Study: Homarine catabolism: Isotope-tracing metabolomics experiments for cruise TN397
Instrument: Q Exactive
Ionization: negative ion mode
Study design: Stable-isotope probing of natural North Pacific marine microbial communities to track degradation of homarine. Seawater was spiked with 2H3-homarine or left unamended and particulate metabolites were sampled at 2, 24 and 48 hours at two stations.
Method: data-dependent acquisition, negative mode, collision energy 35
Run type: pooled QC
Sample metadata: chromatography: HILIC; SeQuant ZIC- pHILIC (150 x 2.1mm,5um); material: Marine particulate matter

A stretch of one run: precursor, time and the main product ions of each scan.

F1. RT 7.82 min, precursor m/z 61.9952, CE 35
large: [61.9872]
medium: [61.9952]

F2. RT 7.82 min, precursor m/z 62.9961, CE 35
large: [62.9961]
small: [61.9313 63.0222]

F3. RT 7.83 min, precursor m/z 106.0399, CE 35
large: [106.0400]
medium: [65.0133]
small: [57.8895 59.0904 64.0181 79.0290]

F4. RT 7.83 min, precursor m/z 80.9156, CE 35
large: [80.9156]
small: [80.8774]

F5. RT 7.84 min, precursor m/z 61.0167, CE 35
large: [60.9919]
small: [60.9668]

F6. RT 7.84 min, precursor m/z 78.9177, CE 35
large: [78.9177]

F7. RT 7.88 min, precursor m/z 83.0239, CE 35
large: [83.0239]
small: [55.9634 76.0789]

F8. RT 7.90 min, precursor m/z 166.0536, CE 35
large: [79.9562 166.0535]
small: [80.9640]

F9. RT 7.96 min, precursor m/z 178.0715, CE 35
large: [60.9919]
medium: [102.9629 106.9266 127.8535]

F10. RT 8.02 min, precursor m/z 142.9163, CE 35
large: [65.9153 90.6600 91.2817 91.6183 94.8298 99.0437 112.3157 120.3944]

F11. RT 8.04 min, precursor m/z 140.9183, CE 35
large: [55.6276 58.5384 60.9225 66.4921 74.0568 78.9175 114.1785 120.7964 128.2004]

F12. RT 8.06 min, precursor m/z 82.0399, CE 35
large: [82.0399]
medium: [66.0085]
small: [64.0181]

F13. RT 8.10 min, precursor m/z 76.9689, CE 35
large: [76.9689]
small: [59.9661 59.9841]

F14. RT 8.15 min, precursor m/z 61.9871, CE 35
large: [61.9872]
medium: [61.9952]

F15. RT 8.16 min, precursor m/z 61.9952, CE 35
large: [61.9872]
medium: [61.9952]

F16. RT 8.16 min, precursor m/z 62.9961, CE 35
large: [62.9962]

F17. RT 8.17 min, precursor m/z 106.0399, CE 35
large: [106.0399]
medium: [65.0133]
small: [64.0181 79.0291]

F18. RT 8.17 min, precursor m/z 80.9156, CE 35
large: [80.9157]
small: [80.9640]

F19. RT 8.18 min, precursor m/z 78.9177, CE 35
large: [78.9177]

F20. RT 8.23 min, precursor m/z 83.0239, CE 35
large: [83.0239]
small: [75.1085]

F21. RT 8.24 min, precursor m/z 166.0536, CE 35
large: [166.0535]
medium: [79.9562]
small: [80.9640]

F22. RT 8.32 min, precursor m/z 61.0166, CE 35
large: [60.9919]
small: [60.9672 61.0176]

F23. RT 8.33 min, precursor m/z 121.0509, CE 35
large: [121.0510]
medium: [93.0333 102.0149 113.8439]

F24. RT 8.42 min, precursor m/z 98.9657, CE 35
large: [73.9674 98.9630]

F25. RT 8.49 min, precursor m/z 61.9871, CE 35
large: [61.9872]
medium: [61.9952]

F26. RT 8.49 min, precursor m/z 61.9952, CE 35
large: [61.9872]
medium: [61.9952]

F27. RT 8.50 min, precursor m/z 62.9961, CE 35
large: [62.9961]

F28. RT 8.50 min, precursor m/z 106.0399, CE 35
large: [106.0400]
medium: [64.0181 65.0133]
small: [103.1030]

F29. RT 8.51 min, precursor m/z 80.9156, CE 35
large: [80.9157]
small: [80.9640 81.0446]

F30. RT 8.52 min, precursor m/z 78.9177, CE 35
large: [78.9177]
small: [78.9657]
